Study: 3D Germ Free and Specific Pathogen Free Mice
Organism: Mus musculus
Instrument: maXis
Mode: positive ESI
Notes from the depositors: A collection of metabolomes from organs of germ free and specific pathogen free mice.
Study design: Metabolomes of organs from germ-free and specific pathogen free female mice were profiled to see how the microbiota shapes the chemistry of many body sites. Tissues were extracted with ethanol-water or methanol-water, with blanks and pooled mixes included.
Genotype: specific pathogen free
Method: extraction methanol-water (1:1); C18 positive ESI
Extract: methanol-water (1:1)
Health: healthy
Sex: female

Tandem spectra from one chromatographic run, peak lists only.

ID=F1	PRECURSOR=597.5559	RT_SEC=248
"MZ","I(rel)"
"116.079","19"
"120.081","19"
"171.113","16"
"221.128","100"
"222.134","32"
"226.156","22"
"249.124","21"
"331.210","19"
"350.222","20"
"574.271","17"

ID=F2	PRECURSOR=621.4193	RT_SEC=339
"MZ","I(rel)"
"100.946","11"
"123.008","11"
"134.043","11"
"155.086","12"
"288.967","11"
"317.096","11"
"349.962","11"
"535.263","12"
"558.980","11"
"621.416","100"

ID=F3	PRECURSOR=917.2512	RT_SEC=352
"MZ","I(rel)"
"142.946","92"
"158.136","100"
"342.858","76"
"349.159","79"
"482.715","82"
"496.079","87"
"575.421","90"
"604.030","90"
"623.363","90"
"878.950","79"

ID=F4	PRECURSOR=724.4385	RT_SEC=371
"MZ","I(rel)"
"91.053","10"
"159.095","11"
"230.748","11"
"311.012","11"
"311.219","11"
"346.054","13"
"414.151","11"
"437.194","100"
"438.200","19"
"529.118","12"

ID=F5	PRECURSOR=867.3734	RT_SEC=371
"MZ","I(rel)"
"247.045","3"
"256.887","3"
"306.865","3"
"322.728","3"
"437.196","5"
"438.193","3"
"453.166","100"
"453.236","4"
"454.170","18"
"455.166","13"

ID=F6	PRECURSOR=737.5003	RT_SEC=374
"MZ","I(rel)"
"136.083","11"
"184.073","10"
"321.166","10"
"357.199","10"
"437.191","22"
"445.115","11"
"463.032","10"
"567.690","10"
"656.016","13"
"737.501","100"

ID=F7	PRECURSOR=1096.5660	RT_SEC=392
"MZ","I(rel)"
"360.229","17"
"385.273","100"
"387.275","19"
"508.287","20"
"526.290","81"
"527.292","35"
"544.338","20"
"567.315","17"
"568.332","25"
"593.257","19"

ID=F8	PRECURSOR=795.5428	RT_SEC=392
"MZ","I(rel)"
"115.079","9"
"251.969","10"
"291.222","9"
"311.236","11"
"377.067","10"
"417.284","12"
"418.146","9"
"539.235","11"
"735.444","9"
"795.543","100"

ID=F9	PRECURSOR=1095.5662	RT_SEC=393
"MZ","I(rel)"
"385.272","40"
"386.276","15"
"524.275","11"
"526.292","100"
"527.296","34"
"568.341","15"
"570.259","21"
"571.255","10"
"592.260","15"
"593.269","15"

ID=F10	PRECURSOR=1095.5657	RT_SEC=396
"MZ","I(rel)"
"104.105","14"
"508.278","15"
"526.288","42"
"544.335","14"
"566.317","25"
"567.320","20"
"568.338","100"
"569.343","51"
"570.252","23"
"590.320","18"

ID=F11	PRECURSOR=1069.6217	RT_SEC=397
"MZ","I(rel)"
"104.109","19"
"184.074","17"
"544.338","100"
"545.342","35"
"546.351","11"
"548.270","20"
"566.320","13"
"567.323","12"
"568.340","55"
"569.342","22"

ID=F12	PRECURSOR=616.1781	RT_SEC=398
"MZ","I(rel)"
"287.007","14"
"519.159","15"
"526.880","12"
"557.167","30"
"557.397","13"
"558.163","20"
"559.175","12"
"573.039","12"
"614.189","13"
"616.176","100"

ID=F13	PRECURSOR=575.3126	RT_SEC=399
"MZ","I(rel)"
"91.017","11"
"155.008","14"
"239.240","23"
"313.277","100"
"313.742","11"
"314.218","10"
"314.278","21"
"315.283","9"
"335.071","15"
"503.216","13"

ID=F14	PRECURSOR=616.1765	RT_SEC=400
"MZ","I(rel)"
"140.070","13"
"151.155","15"
"237.164","15"
"251.092","14"
"486.238","15"
"500.219","13"
"555.170","23"
"558.165","23"
"595.467","13"
"616.178","100"

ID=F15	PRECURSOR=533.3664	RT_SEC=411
"MZ","I(rel)"
"133.101","12"
"173.019","6"
"184.086","7"
"287.930","7"
"314.897","7"
"337.180","7"
"339.162","6"
"378.059","7"
"479.201","7"
"533.362","100"

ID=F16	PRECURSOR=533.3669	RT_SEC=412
"MZ","I(rel)"
"123.116","11"
"161.976","14"
"164.924","12"
"240.093","13"
"260.121","13"
"438.180","12"
"443.204","12"
"527.273","14"
"531.820","13"
"533.368","100"

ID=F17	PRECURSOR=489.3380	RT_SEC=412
"MZ","I(rel)"
"243.028","9"
"365.151","10"
"367.098","8"
"401.205","9"
"419.169","10"
"419.252","10"
"423.189","8"
"437.181","15"
"487.319","8"
"489.337","100"

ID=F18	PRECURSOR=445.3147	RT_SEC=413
"MZ","I(rel)"
"52.937","9"
"143.089","11"
"167.068","9"
"184.067","11"
"209.128","9"
"225.109","10"
"241.064","9"
"378.211","9"
"399.267","10"
"445.312","100"

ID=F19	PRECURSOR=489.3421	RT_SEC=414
"MZ","I(rel)"
"187.100","15"
"231.087","20"
"358.297","14"
"371.158","21"
"401.160","22"
"408.142","16"
"419.177","29"
"420.190","15"
"425.019","16"
"489.342","100"

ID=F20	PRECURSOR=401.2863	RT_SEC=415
"MZ","I(rel)"
"140.004","9"
"149.989","11"
"154.942","10"
"254.039","12"
"273.011","9"
"296.293","9"
"297.287","8"
"312.296","9"
"349.891","12"
"401.287","100"

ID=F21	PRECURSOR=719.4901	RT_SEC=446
"MZ","I(rel)"
"104.110","19"
"158.964","15"
"198.899","15"
"263.956","15"
"269.022","15"
"291.234","14"
"295.235","14"
"461.822","14"
"624.267","13"
"719.488","100"

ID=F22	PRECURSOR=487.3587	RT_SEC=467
"MZ","I(rel)"
"135.116","12"
"154.028","15"
"191.171","15"
"262.009","17"
"338.983","13"
"359.249","14"
"431.151","14"
"457.368","12"
"485.348","17"
"487.363","100"

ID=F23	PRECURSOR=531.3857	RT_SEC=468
"MZ","I(rel)"
"135.081","16"
"181.951","12"
"186.910","12"
"241.970","9"
"268.957","11"
"294.805","11"
"332.217","12"
"360.015","10"
"422.209","13"
"531.387","100"

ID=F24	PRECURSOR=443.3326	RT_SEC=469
"MZ","I(rel)"
"91.889","12"
"140.957","11"
"239.238","13"
"245.981","11"
"322.253","15"
"330.119","10"
"353.224","11"
"383.327","12"
"387.319","11"
"443.334","100"

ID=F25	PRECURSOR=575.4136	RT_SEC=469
"MZ","I(rel)"
"123.061","11"
"136.090","12"
"141.096","12"
"270.021","13"
"292.227","14"
"395.005","13"
"468.235","12"
"482.301","16"
"533.288","14"
"575.412","100"

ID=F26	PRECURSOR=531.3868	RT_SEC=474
"MZ","I(rel)"
"117.095","10"
"135.120","11"
"143.034","10"
"171.103","9"
"267.102","11"
"293.247","9"
"324.917","10"
"339.214","10"
"441.908","10"
"531.388","100"

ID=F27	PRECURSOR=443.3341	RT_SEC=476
"MZ","I(rel)"
"93.013","8"
"142.943","7"
"145.066","7"
"220.773","10"
"271.106","7"
"283.284","7"
"302.164","7"
"322.313","8"
"338.339","8"
"443.334","100"

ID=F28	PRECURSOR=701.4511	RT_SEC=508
"MZ","I(rel)"
"109.105","7"
"184.070","14"
"271.158","7"
"327.228","6"
"367.183","6"
"371.256","10"
"373.210","100"
"374.214","39"
"375.218","12"
"381.737","6"

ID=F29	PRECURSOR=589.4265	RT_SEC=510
"MZ","I(rel)"
"191.118","15"
"200.134","13"
"294.207","13"
"302.147","14"
"353.272","13"
"379.340","17"
"526.022","14"
"587.471","14"
"587.533","13"
"589.428","100"

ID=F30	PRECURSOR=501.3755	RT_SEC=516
"MZ","I(rel)"
"138.064","11"
"197.106","11"
"209.068","13"
"213.036","10"
"293.125","16"
"349.204","14"
"355.143","10"
"424.237","14"
"457.273","11"
"501.377","100"

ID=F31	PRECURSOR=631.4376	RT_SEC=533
"MZ","I(rel)"
"162.911","15"
"167.103","10"
"201.027","11"
"219.007","13"
"292.121","12"
"346.790","11"
"350.207","11"
"357.044","12"
"384.717","11"
"631.435","100"

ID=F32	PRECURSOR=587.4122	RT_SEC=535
"MZ","I(rel)"
"191.181","12"
"195.002","10"
"284.819","12"
"293.056","10"
"365.192","11"
"421.203","10"
"439.324","10"
"548.729","10"
"551.377","11"
"587.408","100"

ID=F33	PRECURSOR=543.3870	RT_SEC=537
"MZ","I(rel)"
"137.133","13"
"242.847","14"
"311.288","16"
"312.339","18"
"312.841","13"
"345.229","16"
"405.331","12"
"417.244","14"
"492.685","13"
"543.389","100"

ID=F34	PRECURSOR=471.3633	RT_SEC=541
"MZ","I(rel)"
"107.036","12"
"149.129","9"
"172.040","10"
"200.889","12"
"333.195","11"
"359.776","10"
"365.245","11"
"427.234","10"
"455.241","10"
"471.366","100"

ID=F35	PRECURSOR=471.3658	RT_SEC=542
"MZ","I(rel)"
"109.063","7"
"184.183","5"
"329.267","7"
"341.924","5"
"384.246","5"
"400.265","5"
"429.297","5"
"443.346","6"
"459.317","7"
"471.362","100"

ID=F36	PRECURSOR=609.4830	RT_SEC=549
"MZ","I(rel)"
"184.877","8"
"229.060","7"
"242.294","9"
"311.296","8"
"327.227","100"
"328.228","35"
"411.332","8"
"529.406","10"
"530.431","8"
"569.390","8"

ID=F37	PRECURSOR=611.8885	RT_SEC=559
"MZ","I(rel)"
"87.042","35"
"182.101","35"
"200.120","35"
"218.079","34"
"261.160","40"
"404.759","39"
"417.249","40"
"431.188","40"
"595.470","35"
"611.885","100"

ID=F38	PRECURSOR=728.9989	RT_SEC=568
"MZ","I(rel)"
"117.090","16"
"184.097","17"
"215.148","15"
"331.724","14"
"641.912","16"
"665.442","22"
"685.438","100"
"686.440","63"
"726.464","20"
"729.005","20"

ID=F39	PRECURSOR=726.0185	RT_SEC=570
"MZ","I(rel)"
"117.090","14"
"157.100","11"
"186.119","24"
"244.165","17"
"262.194","11"
"273.191","10"
"291.215","17"
"685.435","100"
"686.442","27"
"687.443","11"

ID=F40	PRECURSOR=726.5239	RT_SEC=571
"MZ","I(rel)"
"117.087","14"
"186.129","19"
"233.171","20"
"407.355","10"
"664.442","13"
"685.432","100"
"685.541","10"
"686.441","49"
"687.439","21"
"703.441","11"

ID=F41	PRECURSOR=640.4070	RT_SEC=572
"MZ","I(rel)"
"87.048","67"
"145.083","69"
"157.122","82"
"197.120","56"
"200.125","100"
"203.127","89"
"221.000","54"
"413.298","58"
"546.668","55"
"640.405","77"

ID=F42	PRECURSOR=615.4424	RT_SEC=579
"MZ","I(rel)"
"109.101","9"
"117.093","15"
"133.082","7"
"270.131","6"
"284.829","6"
"285.823","5"
"373.113","6"
"613.412","7"
"613.619","6"
"615.442","100"

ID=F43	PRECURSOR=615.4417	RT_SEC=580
"MZ","I(rel)"
"87.046","7"
"153.016","6"
"161.991","6"
"203.129","6"
"214.993","6"
"377.341","7"
"449.347","7"
"479.136","8"
"545.178","7"
"615.443","100"

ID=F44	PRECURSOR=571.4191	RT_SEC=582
"MZ","I(rel)"
"100.922","9"
"133.084","9"
"213.111","11"
"231.084","9"
"347.190","10"
"414.929","10"
"485.327","10"
"547.288","11"
"568.358","12"
"571.416","100"

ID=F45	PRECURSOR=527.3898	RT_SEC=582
"MZ","I(rel)"
"101.040","12"
"119.984","11"
"140.066","14"
"256.256","13"
"383.316","18"
"387.096","14"
"435.268","12"
"463.070","14"
"525.212","11"
"527.390","100"

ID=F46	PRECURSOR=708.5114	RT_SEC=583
"MZ","I(rel)"
"495.266","56"
"496.275","23"
"497.270","14"
"551.328","73"
"552.331","20"
"553.330","10"
"607.393","100"
"608.393","39"
"663.451","94"
"664.457","29"

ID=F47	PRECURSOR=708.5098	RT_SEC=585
"MZ","I(rel)"
"439.201","14"
"495.266","30"
"496.262","12"
"551.327","55"
"552.331","32"
"607.391","100"
"608.393","29"
"663.450","59"
"664.455","23"
"665.461","13"

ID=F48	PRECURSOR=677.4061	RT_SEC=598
"MZ","I(rel)"
"52.962","15"
"495.265","87"
"496.272","29"
"551.328","99"
"552.330","30"
"607.391","100"
"608.395","41"
"663.452","41"
"664.453","23"
"677.406","53"

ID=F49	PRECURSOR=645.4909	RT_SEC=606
"MZ","I(rel)"
"87.044","14"
"135.099","13"
"205.109","17"
"216.918","13"
"221.142","13"
"225.073","13"
"255.229","13"
"316.873","14"
"335.984","15"
"645.486","100"

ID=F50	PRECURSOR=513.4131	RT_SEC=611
"MZ","I(rel)"
"176.071","9"
"185.015","9"
"242.864","8"
"283.261","8"
"318.789","9"
"329.180","9"
"343.823","11"
"429.798","8"
"511.157","9"
"513.413","100"

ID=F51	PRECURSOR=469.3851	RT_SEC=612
"MZ","I(rel)"
"81.069","10"
"193.174","10"
"202.889","10"
"282.960","10"
"296.268","10"
"357.157","10"
"370.048","10"
"399.366","10"
"452.095","10"
"469.386","100"

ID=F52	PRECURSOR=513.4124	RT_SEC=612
"MZ","I(rel)"
"165.161","13"
"208.913","13"
"236.167","12"
"251.846","13"
"291.806","12"
"337.813","14"
"345.765","12"
"426.785","12"
"456.192","13"
"513.413","100"

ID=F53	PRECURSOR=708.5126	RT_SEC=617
"MZ","I(rel)"
"124.947","14"
"184.075","100"
"492.967","15"
"495.302","14"
"551.327","29"
"607.384","42"
"639.490","30"
"663.449","15"
"664.452","15"
"665.469","16"

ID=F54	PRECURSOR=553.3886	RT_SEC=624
"MZ","I(rel)"
"282.285","16"
"298.347","14"
"346.789","15"
"385.205","14"
"530.355","17"
"550.626","50"
"551.359","16"
"551.401","30"
"551.633","22"
"553.391","100"

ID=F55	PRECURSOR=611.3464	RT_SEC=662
"MZ","I(rel)"
"80.951","16"
"135.000","15"
"218.927","15"
"300.304","16"
"313.178","100"
"314.180","17"
"461.030","17"
"553.387","20"
"554.401","33"
"555.404","23"

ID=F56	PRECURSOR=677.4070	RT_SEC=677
"MZ","I(rel)"
"140.963","15"
"216.916","16"
"221.000","16"
"238.902","15"
"310.970","13"
"317.172","16"
"371.161","16"
"551.350","14"
"675.451","15"
"677.409","100"

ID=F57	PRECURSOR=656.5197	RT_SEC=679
"MZ","I(rel)"
"161.081","14"
"184.890","20"
"186.024","15"
"226.946","13"
"300.911","13"
"379.150","13"
"405.142","15"
"588.530","100"
"589.535","50"
"589.707","15"

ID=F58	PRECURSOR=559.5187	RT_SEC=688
"MZ","I(rel)"
"87.043","16"
"134.998","12"
"189.050","13"
"211.999","14"
"232.910","15"
"336.865","13"
"470.333","13"
"515.323","17"
"522.788","13"
"559.521","100"

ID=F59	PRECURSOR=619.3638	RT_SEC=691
"MZ","I(rel)"
"138.906","16"
"216.919","20"
"277.896","16"
"313.995","14"
"550.234","15"
"573.360","14"
"588.371","15"
"617.302","16"
"617.545","14"
"619.365","100"

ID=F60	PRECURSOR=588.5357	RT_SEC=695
"MZ","I(rel)"
"80.949","28"
"89.059","28"
"97.069","26"
"158.965","26"
"216.919","27"
"250.258","25"
"326.933","29"
"359.200","26"
"451.959","26"
"588.541","100"

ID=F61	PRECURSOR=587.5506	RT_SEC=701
"MZ","I(rel)"
"82.945","11"
"158.963","20"
"226.950","18"
"258.927","11"
"341.161","12"
"352.899","11"
"419.041","12"
"441.307","12"
"585.486","14"
"587.549","100"

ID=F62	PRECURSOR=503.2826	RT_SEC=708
"MZ","I(rel)"
"168.080","13"
"176.062","11"
"181.088","11"
"201.018","11"
"283.156","13"
"340.905","11"
"457.275","15"
"458.280","12"
"501.367","13"
"503.280","100"

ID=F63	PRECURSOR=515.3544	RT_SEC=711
"MZ","I(rel)"
"170.959","17"
"176.067","22"
"216.917","39"
"302.810","18"
"312.928","18"
"352.326","21"
"354.816","17"
"513.411","39"
"513.513","16"
"515.354","100"

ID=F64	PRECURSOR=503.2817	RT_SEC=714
"MZ","I(rel)"
"168.073","11"
"189.123","12"
"194.017","14"
"200.103","12"
"252.877","12"
"371.164","13"
"457.279","24"
"459.282","12"
"501.333","12"
"503.282","100"

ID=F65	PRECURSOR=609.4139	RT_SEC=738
"MZ","I(rel)"
"135.000","11"
"158.969","11"
"167.144","11"
"184.888","13"
"272.998","14"
"320.058","10"
"327.329","11"
"545.271","12"
"571.764","12"
"609.414","100"

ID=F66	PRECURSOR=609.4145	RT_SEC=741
"MZ","I(rel)"
"266.861","10"
"319.049","11"
"345.170","11"
"345.728","10"
"369.738","11"
"402.176","12"
"417.240","12"
"452.192","11"
"565.574","12"
"609.416","100"

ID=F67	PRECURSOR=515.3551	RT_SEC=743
"MZ","I(rel)"
"96.920","12"
"150.936","12"
"186.902","13"
"211.079","15"
"256.263","11"
"280.868","13"
"318.787","13"
"408.780","12"
"423.092","12"
"515.353","100"

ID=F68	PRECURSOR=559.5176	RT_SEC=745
"MZ","I(rel)"
"120.002","13"
"226.949","17"
"286.953","16"
"321.130","13"
"352.805","13"
"355.132","15"
"515.317","37"
"515.358","15"
"557.444","14"
"559.515","100"

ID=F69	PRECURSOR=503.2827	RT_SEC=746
"MZ","I(rel)"
"90.977","11"
"168.084","11"
"252.877","12"
"256.240","11"
"399.237","20"
"437.188","13"
"457.277","27"
"501.302","12"
"501.339","12"
"503.280","100"

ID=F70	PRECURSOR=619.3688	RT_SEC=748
"MZ","I(rel)"
"123.101","18"
"158.960","24"
"195.103","15"
"252.971","15"
"313.124","14"
"455.179","15"
"472.306","21"
"573.363","17"
"573.456","17"
"619.364","100"

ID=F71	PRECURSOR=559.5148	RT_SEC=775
"MZ","I(rel)"
"138.064","18"
"221.112","17"
"250.248","22"
"263.162","17"
"288.942","19"
"322.956","19"
"364.907","17"
"379.243","17"
"393.461","18"
"559.519","100"

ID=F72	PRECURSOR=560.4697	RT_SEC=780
"MZ","I(rel)"
"93.067","55"
"177.106","52"
"198.084","42"
"262.255","100"
"461.216","53"
"510.241","61"
"515.320","71"
"528.369","42"
"557.396","46"
"558.529","42"

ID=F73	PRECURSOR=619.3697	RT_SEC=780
"MZ","I(rel)"
"160.918","12"
"180.951","21"
"229.112","14"
"247.024","13"
"255.973","12"
"343.901","14"
"529.288","12"
"537.392","20"
"617.410","24"
"619.367","100"

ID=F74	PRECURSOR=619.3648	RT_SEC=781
"MZ","I(rel)"
"188.981","10"
"222.986","10"
"287.058","10"
"329.107","11"
"332.113","10"
"573.354","17"
"574.364","17"
"616.060","10"
"617.412","18"
"619.368","100"

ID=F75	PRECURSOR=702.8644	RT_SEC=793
"MZ","I(rel)"
"86.937","6"
"128.978","6"
"158.962","17"
"226.952","100"
"229.145","6"
"294.939","8"
"362.928","22"
"430.912","8"
"514.732","7"
"634.881","6"
